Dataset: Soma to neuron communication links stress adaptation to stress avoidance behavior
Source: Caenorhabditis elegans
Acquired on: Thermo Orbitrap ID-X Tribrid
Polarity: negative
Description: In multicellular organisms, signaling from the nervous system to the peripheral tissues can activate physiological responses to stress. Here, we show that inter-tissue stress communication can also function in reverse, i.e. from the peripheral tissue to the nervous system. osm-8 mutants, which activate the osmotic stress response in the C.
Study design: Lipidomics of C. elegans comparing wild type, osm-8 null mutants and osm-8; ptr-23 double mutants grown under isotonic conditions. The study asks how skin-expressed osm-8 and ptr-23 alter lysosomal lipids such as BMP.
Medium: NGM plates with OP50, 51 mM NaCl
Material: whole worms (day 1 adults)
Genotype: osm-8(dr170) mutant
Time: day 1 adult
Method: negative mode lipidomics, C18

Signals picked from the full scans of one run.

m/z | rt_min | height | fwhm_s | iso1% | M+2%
434.2111 | 0.56 | 3.6e4 | 25 | - | -
341.0988 | 0.66 | 1.1e5 | 7 | - | -
433.1170 | 0.66 | 1.0e5 | 5 | - | -
349.1057 | 0.66 | 6.7e4 | 5 | - | -
282.0842 | 0.66 | 5.9e4 | 7 | - | -
277.0847 | 0.66 | 5.8e4 | 7 | - | -
363.1213 | 0.66 | 4.8e4 | 6 | - | -
379.1161 | 0.66 | 3.9e4 | 5 | - | -
309.0746 | 0.66 | 3.8e4 | 5 | - | -
425.3269 | 0.66 | 3.7e4 | 5 | - | -
406.1352 | 0.66 | 3.7e4 | 36 | - | -
278.9947 | 0.69 | 1.6e5 | 9 | - | -
275.0691 | 0.69 | 1.3e5 | 6 | - | -
351.1213 | 0.69 | 1.0e5 | 8 | - | -
293.0797 | 0.69 | 1.0e5 | 7 | - | -
333.1109 | 0.69 | 9.1e4 | 8 | - | -
315.1002 | 0.69 | 8.2e4 | 10 | - | -
331.0953 | 0.69 | 7.0e4 | 6 | - | -
335.1267 | 0.69 | 6.7e4 | 4 | - | -
307.0953 | 0.69 | 6.3e4 | 8 | - | -
265.1079 | 0.69 | 5.8e4 | 27 | - | -
376.1246 | 0.69 | 5.6e4 | 5 | - | -
291.0640 | 0.69 | 5.3e4 | 5 | - | -
407.1476 | 0.69 | 5.1e4 | 5 | - | -
325.1057 | 0.69 | 4.6e4 | 5 | - | -
253.0716 | 0.69 | 4.3e4 | 11 | - | -
337.1421 | 0.69 | 4.2e4 | 7 | - | -
360.1296 | 0.69 | 4.1e4 | 6 | - | -
337.1057 | 0.69 | 4.0e4 | 6 | - | -
279.0404 | 0.71 | 2.1e5 | 6 | - | -
393.1681 | 0.71 | 5.0e4 | 8 | - | -
411.1786 | 0.71 | 4.5e4 | 9 | - | -
267.1238 | 0.74 | 1.4e5 | 17 | - | -
494.3343 | 0.74 | 1.2e5 | 6 | - | -
277.1078 | 0.74 | 1.1e5 | 15 | - | -
296.0822 | 0.74 | 9.4e4 | 7 | - | -
311.1135 | 0.74 | 7.9e4 | 19 | - | -
356.1029 | 0.74 | 7.4e4 | 6 | - | -
291.1236 | 0.74 | 5.1e4 | 9 | - | -
543.2232 | 0.74 | 4.6e4 | 11 | - | -
441.3218 | 0.74 | 4.3e4 | 15 | - | -
337.1655 | 0.74 | 3.9e4 | 12 | - | -
259.1337 | 0.74 | 3.6e4 | 9 | - | -
333.1926 | 0.76 | 2.3e5 | 6 | - | -
319.0588 | 0.76 | 2.3e5 | 6 | - | -
467.0909 | 0.76 | 2.3e5 | 6 | - | -
357.1552 | 0.76 | 1.8e5 | 19 | - | -
411.2020 | 0.76 | 1.4e5 | 8 | - | -
256.1553 | 0.76 | 1.3e5 | 11 | - | -
461.1812 | 0.76 | 1.3e5 | 6 | - | -
295.1185 | 0.76 | 1.2e5 | 13 | - | -
289.0691 | 0.76 | 1.1e5 | 8 | - | -
445.1865 | 0.76 | 1.0e5 | 8 | - | -
307.0106 | 0.76 | 8.6e4 | 12 | - | -
463.1970 | 0.76 | 8.0e4 | 6 | - | -
275.1288 | 0.76 | 6.1e4 | 16 | - | -
270.1710 | 0.76 | 5.3e4 | 15 | - | -
293.1029 | 0.76 | 5.2e4 | 11 | - | -
291.0773 | 0.76 | 4.6e4 | 9 | - | -
263.0924 | 0.76 | 3.6e4 | 10 | - | -
297.1342 | 0.79 | 2.1e5 | 15 | 14 | -
414.2130 | 0.79 | 2.0e5 | 9 | - | -
583.3599 | 0.79 | 1.9e5 | 6 | - | -
346.1952 | 0.79 | 1.4e5 | 11 | - | -
479.1919 | 0.79 | 1.3e5 | 6 | - | -
519.2233 | 0.79 | 1.0e5 | 6 | - | -
282.1710 | 0.79 | 1.0e5 | 9 | - | -
295.1551 | 0.79 | 7.6e4 | 30 | - | -
281.1029 | 0.79 | 6.7e4 | 17 | - | -
309.1342 | 0.79 | 5.5e4 | 22 | - | -
251.0924 | 0.79 | 5.4e4 | 13 | - | -
507.2809 | 0.79 | 5.1e4 | 18 | - | -
254.1396 | 0.79 | 5.1e4 | 11 | - | -
319.1550 | 0.79 | 4.4e4 | 15 | - | -
334.1660 | 0.79 | 4.3e4 | 11 | - | -
341.1602 | 0.81 | 1.5e5 | 38 | - | -
377.2553 | 0.81 | 1.3e5 | 9 | - | -
314.2335 | 0.81 | 1.0e5 | 8 | - | -
425.2038 | 0.81 | 9.7e4 | 8 | - | -
619.2292 | 0.81 | 9.3e4 | 6 | - | -
599.0927 | 0.81 | 6.3e4 | 9 | - | -
483.2233 | 0.81 | 6.1e4 | 18 | - | -
503.2283 | 0.81 | 5.6e4 | 8 | - | -
469.2442 | 0.81 | 4.9e4 | 19 | - | -
483.2596 | 0.81 | 4.9e4 | 9 | - | -
425.2177 | 0.81 | 4.6e4 | 17 | - | -
439.2335 | 0.81 | 3.6e4 | 18 | - | -
255.1600 | 0.84 | 2.0e5 | 12 | - | -
269.1393 | 0.84 | 2.0e5 | 37 | - | -
302.9848 | 0.84 | 1.6e5 | 6 | - | -
608.3659 | 0.84 | 1.5e5 | 5 | - | -
261.1130 | 0.84 | 1.4e5 | 23 | - | -
533.1697 | 0.84 | 1.2e5 | 9 | - | -
367.1759 | 0.84 | 4.0e4 | 27 | - | -
381.0291 | 0.84 | 3.9e4 | 17 | - | -
263.1287 | 0.87 | 2.2e5 | 20 | 23 | -
285.1706 | 0.87 | 1.7e5 | 39 | - | -
251.1287 | 0.87 | 1.5e5 | 17 | - | -
385.2592 | 0.87 | 1.4e5 | 20 | - | -
325.1655 | 0.87 | 1.3e5 | 36 | - | -
257.0343 | 0.87 | 1.2e5 | 12 | - | -
265.1571 | 0.87 | 9.1e4 | 6 | - | -
339.1809 | 0.87 | 7.6e4 | 41 | - | -
340.2126 | 0.87 | 6.5e4 | 12 | - | -
460.1359 | 0.87 | 6.3e4 | 16 | - | -
288.1969 | 0.87 | 5.7e4 | 9 | - | -
284.9742 | 0.87 | 5.4e4 | 18 | - | -
305.1969 | 0.87 | 3.9e4 | 9 | - | -
455.1922 | 0.87 | 3.7e4 | 9 | - | -
335.1863 | 0.87 | 3.7e4 | 9 | - | -
299.0814 | 0.89 | 2.4e5 | 12 | - | -
269.1757 | 0.89 | 2.0e5 | 34 | - | -
283.1550 | 0.89 | 1.9e5 | 21 | - | -
281.1394 | 0.89 | 1.9e5 | 21 | - | -
267.1600 | 0.89 | 1.8e5 | 17 | - | -
297.1706 | 0.89 | 1.3e5 | 24 | - | -
281.1757 | 0.89 | 1.1e5 | 32 | - | -
265.1440 | 0.89 | 9.6e4 | 17 | - | -
506.2520 | 0.89 | 9.0e4 | 8 | - | -
276.1968 | 0.89 | 8.8e4 | 11 | - | -
355.2122 | 0.89 | 7.6e4 | 39 | - | -
473.2005 | 0.89 | 6.4e4 | 12 | - | -
395.2071 | 0.89 | 4.6e4 | 18 | - | -
261.1706 | 0.89 | 3.7e4 | 20 | - | -
347.0571 | 0.92 | 1.9e5 | 8 | - | -
826.5426 | 0.92 | 1.3e5 | 11 | 57 | -
285.0287 | 0.92 | 1.3e5 | 8 | - | -
349.0540 | 0.92 | 9.2e4 | 6 | - | -
457.1384 | 0.92 | 8.8e4 | 6 | - | -
301.0055 | 0.92 | 5.7e4 | 11 | - | -
337.2018 | 0.92 | 4.6e4 | 20 | - | -
345.1188 | 0.92 | 4.3e4 | 12 | - | -
374.0760 | 0.94 | 1.4e5 | 9 | - | -
250.1562 | 0.94 | 1.2e5 | 6 | - | -
315.0928 | 0.94 | 9.8e4 | 17 | - | -
251.1485 | 0.94 | 6.7e4 | 11 | - | -
282.2074 | 0.94 | 3.8e4 | 11 | - | -
359.9918 | 0.97 | 1.3e5 | 11 | - | -
439.9989 | 0.97 | 1.1e5 | 11 | 44 | -
360.9897 | 0.97 | 9.9e4 | 12 | - | -
362.1720 | 0.97 | 7.8e4 | 11 | - | -
279.1601 | 0.97 | 7.7e4 | 18 | - | -
294.1345 | 0.97 | 7.3e4 | 9 | - | -
291.9974 | 0.97 | 6.9e4 | 6 | - | -
411.2748 | 0.97 | 4.2e4 | 12 | - | -
285.1166 | 0.99 | 1.3e5 | 8 | - | -
359.2435 | 0.99 | 8.1e4 | 21 | - | -
412.9801 | 0.99 | 7.5e4 | 8 | - | -
397.2593 | 0.99 | 6.7e4 | 23 | - | -
487.2183 | 0.99 | 4.9e4 | 14 | - | -
696.3743 | 0.99 | 4.8e4 | 8 | - | -
425.2540 | 0.99 | 4.5e4 | 11 | - | -
297.0470 | 1.02 | 9.0e4 | 9 | - | -
273.1706 | 1.02 | 9.0e4 | 24 | - | -
445.1867 | 1.02 | 8.4e4 | 9 | - | -
349.2016 | 1.02 | 5.9e4 | 26 | - | -
357.2642 | 1.02 | 4.1e4 | 9 | - | -
411.3112 | 1.02 | 4.0e4 | 15 | - | -
285.0657 | 1.04 | 1.4e5 | 6 | - | -
543.2235 | 1.04 | 1.2e5 | 6 | - | -
257.1756 | 1.07 | 1.6e5 | 27 | - | -
534.2276 | 1.07 | 1.3e5 | 9 | - | -
329.1968 | 1.07 | 1.2e5 | 35 | - | -
253.1807 | 1.07 | 1.0e5 | 35 | - | -
494.2235 | 1.07 | 8.9e4 | 24 | - | -
515.2494 | 1.07 | 7.4e4 | 24 | - | -
291.1601 | 1.07 | 6.1e4 | 15 | - | -
321.2070 | 1.07 | 6.0e4 | 14 | - | -
316.1481 | 1.07 | 5.5e4 | 21 | - | -
485.2754 | 1.07 | 5.0e4 | 21 | - | -
367.2487 | 1.07 | 4.9e4 | 30 | - | -
299.1862 | 1.09 | 2.2e5 | 24 | - | -
422.2310 | 1.09 | 2.0e5 | 6 | - | -
510.9887 | 1.09 | 1.8e5 | 18 | - | -
347.2071 | 1.09 | 1.6e5 | 14 | - | -
341.1965 | 1.09 | 1.5e5 | 29 | - | -
508.2674 | 1.09 | 1.5e5 | 8 | - | -
327.2175 | 1.09 | 1.4e5 | 43 | - | -
325.2019 | 1.09 | 1.3e5 | 35 | - | -
413.2904 | 1.09 | 1.2e5 | 23 | - | -
311.1862 | 1.09 | 1.1e5 | 39 | - | -
357.2279 | 1.09 | 1.1e5 | 14 | - | -
383.2435 | 1.09 | 1.0e5 | 26 | - | -
383.2072 | 1.09 | 1.0e5 | 23 | - | -
471.2596 | 1.09 | 1.0e5 | 14 | - | -
470.1875 | 1.09 | 1.0e5 | 8 | - | -
409.2955 | 1.09 | 9.6e4 | 12 | - | -
307.1550 | 1.09 | 9.4e4 | 26 | - | -
367.2122 | 1.09 | 9.2e4 | 18 | - | -
295.1913 | 1.09 | 9.1e4 | 30 | - | -
419.2646 | 1.09 | 9.0e4 | 20 | - | -
339.2174 | 1.09 | 8.5e4 | 29 | - | -
372.1749 | 1.09 | 8.1e4 | 11 | - | -
454.1927 | 1.09 | 7.8e4 | 20 | - | -
420.2499 | 1.09 | 7.8e4 | 9 | - | -
413.2541 | 1.09 | 7.7e4 | 39 | - | -
273.1494 | 1.09 | 7.3e4 | 11 | - | -
441.2853 | 1.09 | 7.3e4 | 30 | - | -
385.1500 | 1.09 | 6.5e4 | 46 | - | -
563.3069 | 1.09 | 6.2e4 | 14 | - | -
409.1633 | 1.09 | 6.2e4 | 21 | - | -
301.0927 | 1.09 | 5.6e4 | 32 | - | -
436.1821 | 1.09 | 5.4e4 | 34 | - | -
416.0217 | 1.12 | 2.3e5 | 9 | - | -
376.1875 | 1.12 | 2.2e5 | 8 | - | -
325.2382 | 1.12 | 2.0e5 | 15 | - | -
299.0060 | 1.12 | 1.7e5 | 23 | - | -
317.1968 | 1.12 | 1.4e5 | 26 | - | -
427.0552 | 1.12 | 1.3e5 | 17 | - | -
469.2287 | 1.12 | 1.2e5 | 17 | - | -
373.0086 | 1.12 | 1.1e5 | 14 | - | -
369.2279 | 1.12 | 1.1e5 | 17 | - | -
355.2849 | 1.12 | 9.9e4 | 21 | - | -
457.2071 | 1.12 | 9.8e4 | 21 | - | -
515.2857 | 1.12 | 9.0e4 | 15 | - | -
523.2755 | 1.12 | 8.8e4 | 18 | - | -
323.2226 | 1.12 | 8.7e4 | 17 | - | -
549.2912 | 1.12 | 8.5e4 | 23 | - | -
387.2749 | 1.12 | 8.2e4 | 15 | - | -
463.2547 | 1.12 | 7.4e4 | 24 | - | -
447.1867 | 1.12 | 7.4e4 | 21 | - | -
492.9781 | 1.12 | 6.9e4 | 24 | - | -
353.1966 | 1.12 | 6.6e4 | 20 | - | -
603.3379 | 1.12 | 4.9e4 | 15 | - | -
333.1920 | 1.14 | 1.7e5 | 14 | - | -
449.2387 | 1.14 | 1.6e5 | 15 | - | -
321.1705 | 1.14 | 1.4e5 | 11 | - | -
301.2019 | 1.14 | 1.2e5 | 27 | - | -
250.1527 | 1.14 | 1.0e5 | 11 | - | -
391.2335 | 1.14 | 1.0e5 | 8 | - | -
425.3269 | 1.14 | 9.0e4 | 17 | - | -
519.2447 | 1.14 | 9.0e4 | 24 | - | -
501.2338 | 1.14 | 8.2e4 | 20 | - | -
511.2760 | 1.14 | 7.7e4 | 15 | - | -
451.2183 | 1.14 | 7.3e4 | 17 | - | -
307.1913 | 1.14 | 7.0e4 | 23 | - | -
457.3171 | 1.14 | 7.0e4 | 11 | - | -
579.3022 | 1.14 | 6.9e4 | 14 | - | -
455.2285 | 1.14 | 6.7e4 | 21 | - | -
411.2386 | 1.14 | 6.7e4 | 27 | - | -
531.3175 | 1.14 | 6.2e4 | 18 | - | -
471.2960 | 1.14 | 5.8e4 | 29 | - | -
319.2125 | 1.14 | 5.4e4 | 17 | - | -
561.2548 | 1.14 | 4.8e4 | 40 | - | -
256.0906 | 1.14 | 4.7e4 | 15 | - | -
447.2233 | 1.17 | 2.1e5 | 18 | - | -
297.2070 | 1.17 | 1.8e5 | 24 | - | -
327.2539 | 1.17 | 1.7e5 | 20 | - | -
413.2178 | 1.17 | 1.6e5 | 14 | - | -
473.1892 | 1.17 | 1.6e5 | 11 | - | -
463.2183 | 1.17 | 1.5e5 | 18 | - | -
333.2281 | 1.17 | 1.5e5 | 12 | - | -
403.1606 | 1.17 | 1.4e5 | 14 | - | -
319.1760 | 1.17 | 1.4e5 | 20 | - | -
363.1657 | 1.17 | 1.4e5 | 27 | - | -
493.2652 | 1.17 | 1.4e5 | 15 | - | -
391.1607 | 1.17 | 1.4e5 | 11 | - | -
271.1550 | 1.17 | 1.4e5 | 39 | - | -
383.2799 | 1.17 | 1.3e5 | 17 | - | -
349.1863 | 1.17 | 1.3e5 | 17 | - | -
347.1344 | 1.17 | 1.3e5 | 20 | - | -
459.2233 | 1.17 | 1.3e5 | 17 | - | -
317.9766 | 1.17 | 1.3e5 | 23 | - | -
441.3219 | 1.17 | 1.3e5 | 17 | - | -
313.2019 | 1.17 | 1.2e5 | 27 | - | -
475.2901 | 1.17 | 1.2e5 | 14 | - | -
369.1915 | 1.17 | 1.2e5 | 9 | - | -
353.2331 | 1.17 | 1.2e5 | 14 | - | -
351.2173 | 1.17 | 1.1e5 | 18 | - | -
385.2227 | 1.17 | 1.1e5 | 20 | - | -
477.1970 | 1.17 | 1.1e5 | 12 | - | -
443.3009 | 1.17 | 1.1e5 | 15 | - | -
341.2693 | 1.17 | 1.1e5 | 14 | - | -
359.1343 | 1.17 | 1.1e5 | 15 | - | -
589.2860 | 1.17 | 1.0e5 | 14 | - | -
277.1807 | 1.17 | 9.8e4 | 28 | - | -
305.1242 | 1.17 | 9.7e4 | 8 | - | -
403.2696 | 1.17 | 9.6e4 | 18 | - | -
431.2647 | 1.17 | 9.5e4 | 20 | - | -
415.2697 | 1.17 | 9.4e4 | 38 | - | -
346.2595 | 1.17 | 9.3e4 | 14 | - | -
355.2486 | 1.17 | 9.3e4 | 17 | - | -
509.2600 | 1.17 | 9.3e4 | 15 | - | -
455.2643 | 1.17 | 9.1e4 | 9 | - | -
335.1711 | 1.17 | 8.9e4 | 21 | - | -
439.3059 | 1.17 | 8.1e4 | 24 | - | -
555.2652 | 1.17 | 8.1e4 | 12 | - | -
397.2226 | 1.17 | 7.9e4 | 18 | - | -
577.2860 | 1.17 | 7.7e4 | 17 | - | -
572.2562 | 1.17 | 7.6e4 | 12 | - | -
519.3170 | 1.17 | 7.6e4 | 15 | - | -
487.2910 | 1.17 | 7.5e4 | 18 | - | -
311.1686 | 1.17 | 7.2e4 | 17 | - | -
369.0680 | 1.17 | 7.1e4 | 9 | - | -
508.0304 | 1.17 | 6.8e4 | 20 | - | -
358.1949 | 1.17 | 5.8e4 | 15 | - | -
441.2128 | 1.17 | 5.8e4 | 23 | - | -
575.2702 | 1.17 | 5.4e4 | 20 | - | -
587.3075 | 1.17 | 5.0e4 | 20 | - | -
351.1657 | 1.17 | 5.0e4 | 17 | - | -
395.1917 | 1.19 | 1.9e5 | 11 | - | -
421.2077 | 1.19 | 1.9e5 | 14 | - | -
309.2070 | 1.19 | 1.7e5 | 29 | - | -
329.2332 | 1.19 | 1.7e5 | 18 | - | -
433.2441 | 1.19 | 1.6e5 | 12 | - | -
343.2122 | 1.19 | 1.6e5 | 15 | - | -
373.2228 | 1.19 | 1.5e5 | 15 | - | -
481.2285 | 1.19 | 1.4e5 | 12 | - | -
505.2651 | 1.19 | 1.3e5 | 17 | - | -
369.3006 | 1.19 | 1.3e5 | 18 | - | -
461.2754 | 1.19 | 1.2e5 | 15 | - | -
399.2020 | 1.19 | 1.1e5 | 31 | - | -
345.2278 | 1.19 | 1.1e5 | 17 | - | -
493.2285 | 1.19 | 1.1e5 | 14 | - | -
510.2835 | 1.19 | 1.1e5 | 8 | - | -
427.2336 | 1.19 | 1.1e5 | 14 | - | -
299.2226 | 1.19 | 1.1e5 | 18 | - | -
251.1651 | 1.19 | 1.1e5 | 20 | - | -
521.2600 | 1.19 | 1.1e5 | 15 | - | -
533.2598 | 1.19 | 1.1e5 | 17 | - | -
561.2913 | 1.19 | 1.0e5 | 14 | - | -
443.2648 | 1.19 | 1.0e5 | 12 | - | -
339.2538 | 1.19 | 9.9e4 | 8 | - | -
401.2540 | 1.19 | 9.5e4 | 27 | - | -
429.1915 | 1.19 | 9.4e4 | 14 | - | -
539.2707 | 1.19 | 9.2e4 | 18 | - | -
479.2131 | 1.19 | 8.3e4 | 15 | - | -
390.1847 | 1.19 | 8.2e4 | 18 | - | -
477.3063 | 1.19 | 8.0e4 | 11 | - | -
435.2600 | 1.19 | 7.8e4 | 20 | - | -
507.2443 | 1.19 | 7.8e4 | 21 | - | -
445.2802 | 1.19 | 7.6e4 | 23 | - | -
333.2071 | 1.19 | 7.6e4 | 17 | - | -
335.1286 | 1.19 | 7.3e4 | 9 | - | -
265.1808 | 1.19 | 7.3e4 | 17 | - | -
287.2227 | 1.19 | 7.3e4 | 9 | - | -
413.3269 | 1.19 | 7.1e4 | 29 | - | -
346.1586 | 1.19 | 6.8e4 | 24 | - | -
505.2290 | 1.19 | 6.6e4 | 18 | - | -
393.1761 | 1.19 | 6.3e4 | 23 | - | -
421.2441 | 1.19 | 6.2e4 | 24 | - | -
321.1916 | 1.19 | 6.0e4 | 20 | - | -
566.9975 | 1.19 | 5.0e4 | 20 | - | -
331.1761 | 1.22 | 2.2e5 | 34 | - | -
431.1836 | 1.22 | 2.0e5 | 15 | - | -
309.1015 | 1.22 | 1.8e5 | 9 | - | -
307.1400 | 1.22 | 1.8e5 | 8 | - | -
291.0908 | 1.22 | 1.7e5 | 11 | - | -
335.2226 | 1.22 | 1.3e5 | 15 | - | -
385.1863 | 1.22 | 1.3e5 | 18 | - | -
547.2758 | 1.22 | 1.3e5 | 14 | - | -
377.2177 | 1.22 | 1.3e5 | 18 | - | -
476.1920 | 1.22 | 1.2e5 | 14 | - | -
451.0221 | 1.22 | 1.2e5 | 11 | - | -
487.2544 | 1.22 | 1.2e5 | 18 | - | -
547.3120 | 1.22 | 1.1e5 | 14 | - | -
453.2340 | 1.22 | 1.0e5 | 24 | - | -
393.2127 | 1.22 | 1.0e5 | 15 | - | -
448.2465 | 1.22 | 1.0e5 | 6 | - | -
399.2748 | 1.22 | 9.7e4 | 40 | - | -
491.2861 | 1.22 | 9.7e4 | 15 | - | -
375.2388 | 1.22 | 9.4e4 | 30 | - | -
517.2286 | 1.22 | 9.4e4 | 9 | - | -
387.2384 | 1.22 | 9.2e4 | 21 | - | -
353.2694 | 1.22 | 8.8e4 | 18 | - | -
289.2019 | 1.22 | 8.7e4 | 15 | - | -
551.3071 | 1.22 | 8.6e4 | 11 | - | -
511.9892 | 1.22 | 8.4e4 | 14 | - | -
447.2597 | 1.22 | 8.3e4 | 23 | - | -
401.2906 | 1.22 | 8.2e4 | 29 | - | -
437.2024 | 1.22 | 8.2e4 | 18 | - | -
574.2763 | 1.22 | 8.1e4 | 8 | - | -
371.1343 | 1.22 | 7.9e4 | 14 | - | -
510.2185 | 1.22 | 7.7e4 | 11 | - | -
535.3121 | 1.22 | 7.6e4 | 9 | - | -
453.3219 | 1.22 | 7.3e4 | 12 | - | -
498.2184 | 1.22 | 7.0e4 | 23 | - | -
421.2258 | 1.22 | 7.0e4 | 14 | - | -
395.2434 | 1.22 | 6.7e4 | 24 | - | -
325.1291 | 1.22 | 6.6e4 | 21 | - | -
507.2810 | 1.22 | 6.3e4 | 9 | - | -
399.3112 | 1.22 | 5.2e4 | 8 | - | -
425.2905 | 1.22 | 4.9e4 | 38 | - | -
381.0087 | 1.25 | 1.1e5 | 18 | - | -
315.2175 | 1.25 | 8.5e4 | 61 | - | -
441.2492 | 1.25 | 8.5e4 | 37 | - | -
514.2134 | 1.25 | 6.6e4 | 11 | - | -
341.1237 | 1.25 | 5.4e4 | 12 | - | -
325.1477 | 1.27 | 1.1e5 | 12 | - | -
531.2355 | 1.27 | 1.0e5 | 12 | - | -
355.1394 | 1.27 | 8.4e4 | 31 | - | -
499.1711 | 1.30 | 8.3e4 | 12 | - | -
559.2303 | 1.30 | 4.3e4 | 6 | - | -
447.2052 | 1.32 | 8.2e4 | 11 | - | -
514.0178 | 1.32 | 6.2e4 | 12 | - | -
333.1188 | 1.32 | 3.6e4 | 43 | - | -
413.1964 | 1.35 | 2.2e5 | 15 | - | -
294.1237 | 1.35 | 1.9e5 | 11 | - | -
448.0949 | 1.35 | 1.7e5 | 17 | - | -
447.0633 | 1.35 | 1.5e5 | 21 | 30 | -
